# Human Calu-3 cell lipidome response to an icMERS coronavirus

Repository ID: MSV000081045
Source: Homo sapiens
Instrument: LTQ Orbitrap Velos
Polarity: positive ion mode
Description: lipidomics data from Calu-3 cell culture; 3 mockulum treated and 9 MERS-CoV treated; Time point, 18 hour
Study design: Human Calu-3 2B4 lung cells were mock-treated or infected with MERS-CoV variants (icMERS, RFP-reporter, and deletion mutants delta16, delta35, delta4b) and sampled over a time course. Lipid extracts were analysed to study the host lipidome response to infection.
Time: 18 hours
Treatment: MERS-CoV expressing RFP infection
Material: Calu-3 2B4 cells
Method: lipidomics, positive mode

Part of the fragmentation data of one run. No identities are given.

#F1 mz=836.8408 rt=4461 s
339.3453|12%, 353.4085|9%, 367.3937|53%, 381.3957|10%, 395.4565|30%, 423.4617|23%, 451.5172|38%, 465.5110|6%, 479.5741|97%, 493.5668|23%, 506.9954|3%, 507.6100|100%, 521.6757|15%, 535.6475|28%, 537.6041|5%, 549.6139|5%, 551.6119|3%, 563.5907|12%, 565.6307|7%, 577.5908|4%, 818.6530|4%, 819.7474|6%

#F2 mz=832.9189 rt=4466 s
124.9997|2%, 184.0733|89%, 272.2948|6%, 296.3313|4%, 300.3260|16%, 328.3575|6%, 356.3885|9%, 814.9067|5%, 832.9201|100%

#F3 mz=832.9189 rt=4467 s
183.9693|49%, 282.3116|5%, 285.1463|4%, 296.3414|4%, 300.3083|42%, 324.3907|4%, 338.4126|4%, 355.0659|9%, 356.3781|30%, 503.2482|3%, 520.9053|3%, 535.6555|5%, 561.5781|10%, 575.6457|4%, 576.8090|3%, 580.6142|5%, 702.4810|3%, 772.6935|11%, 773.6433|5%, 774.9427|3%, 786.8748|6%, 796.8279|4%, 797.8527|6%, 814.3845|9%, 815.0660|100%, 815.9714|48%, 816.6525|6%

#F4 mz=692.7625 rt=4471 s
352.3880|17%, 353.3837|3%, 356.4048|3%, 380.4273|19%, 381.3992|5%, 674.8337|100%, 675.8232|65%

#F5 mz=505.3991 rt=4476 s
123.0841|2%, 163.0492|2%, 181.1024|2%, 220.2015|2%, 221.1486|2%, 255.1488|3%, 303.2292|2%, 321.2519|2%, 332.2484|2%, 351.3542|2%, 363.3608|2%, 380.2874|2%, 387.3572|2%, 393.4242|3%, 411.3750|3%, 417.2603|5%, 429.3546|5%, 431.4151|3%, 443.5420|7%, 445.3297|19%, 447.3596|11%, 449.4335|2%, 455.4054|2%, 459.5268|5%, 461.3958|4%, 463.3509|4%, 469.4484|8%, 470.3796|3%, 475.4288|4%, 477.7159|3%, 478.4684|4%, 486.6776|12%, 487.4983|100%, 488.4147|35%, 489.1809|3%, 496.8464|13%

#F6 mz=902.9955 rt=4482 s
590.8332|32%, 591.8790|11%, 603.6878|42%, 646.8773|17%, 647.8756|7%, 884.3220|10%, 885.2172|81%, 886.1368|100%

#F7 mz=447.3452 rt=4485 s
83.1015|3%, 85.0262|32%, 99.0587|24%, 141.0608|90%, 148.9429|13%, 167.0333|2%, 289.1126|100%, 307.1638|46%, 429.3874|9%, 430.3784|2%

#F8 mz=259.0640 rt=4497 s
90.0336|6%, 109.0386|3%, 115.0945|3%, 123.1556|4%, 134.9994|5%, 140.0866|3%, 145.0974|4%, 147.1508|15%, 150.1124|3%, 157.0519|17%, 159.1488|5%, 161.2114|4%, 165.0794|3%, 173.2029|4%, 180.1258|4%, 186.1554|4%, 189.0313|6%, 195.0836|4%, 198.1606|8%, 199.1962|36%, 200.0766|15%, 201.1251|10%, 202.1273|7%, 203.2133|18%, 214.1467|3%, 215.0995|3%, 216.1238|25%, 217.0906|62%, 222.1107|3%, 223.2185|8%, 224.1560|4%, 226.0994|4%, 231.0698|3%, 240.2610|27%, 241.1335|100%, 242.0761|56%

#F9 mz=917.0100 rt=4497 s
96.1147|2%, 109.9284|3%, 130.0350|2%, 183.9078|3%, 257.7818|3%, 275.7126|3%, 486.8491|3%, 566.6469|3%, 581.7105|3%, 608.6619|3%, 662.4453|3%, 766.1252|3%, 828.3130|3%, 898.9973|6%, 917.0151|100%

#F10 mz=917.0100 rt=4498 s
479.5372|2%, 530.9796|2%, 576.8408|3%, 592.7363|2%, 604.9778|6%, 605.7678|3%, 608.8879|2%, 609.9902|2%, 617.6802|5%, 618.7339|3%, 631.5745|5%, 634.7748|2%, 651.8784|4%, 660.9586|2%, 661.8284|2%, 748.8355|2%, 782.6056|3%, 798.7746|2%, 814.1206|2%, 834.8434|3%, 855.7491|3%, 856.8516|9%, 857.8561|6%, 859.1144|11%, 871.9079|2%, 872.8754|3%, 881.0607|8%, 881.9661|12%, 885.0432|3%, 898.9571|43%, 899.9477|100%

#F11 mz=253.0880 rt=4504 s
59.0881|14%, 95.0220|3%, 97.1013|4%, 111.1257|2%, 122.9979|3%, 125.0571|2%, 138.1166|11%, 150.9314|7%, 165.1861|3%, 168.9078|13%, 175.0922|3%, 177.0712|3%, 178.0808|5%, 179.1328|5%, 191.1616|2%, 192.9927|61%, 194.0272|4%, 194.9867|44%, 196.1700|19%, 197.1560|2%, 207.1587|12%, 210.1686|4%, 210.9741|92%, 217.2198|10%, 225.1550|3%, 234.1966|6%, 235.2054|100%, 236.2100|23%

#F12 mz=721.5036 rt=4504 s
105.0875|4%, 106.1472|4%, 109.1009|4%, 123.1166|6%, 125.0003|5%, 169.0483|3%, 184.0733|100%, 185.0778|9%, 204.0157|3%, 229.8362|4%, 243.1141|4%, 268.3014|4%, 282.3166|11%, 320.3083|4%, 443.7071|4%, 662.4482|5%, 702.7828|5%
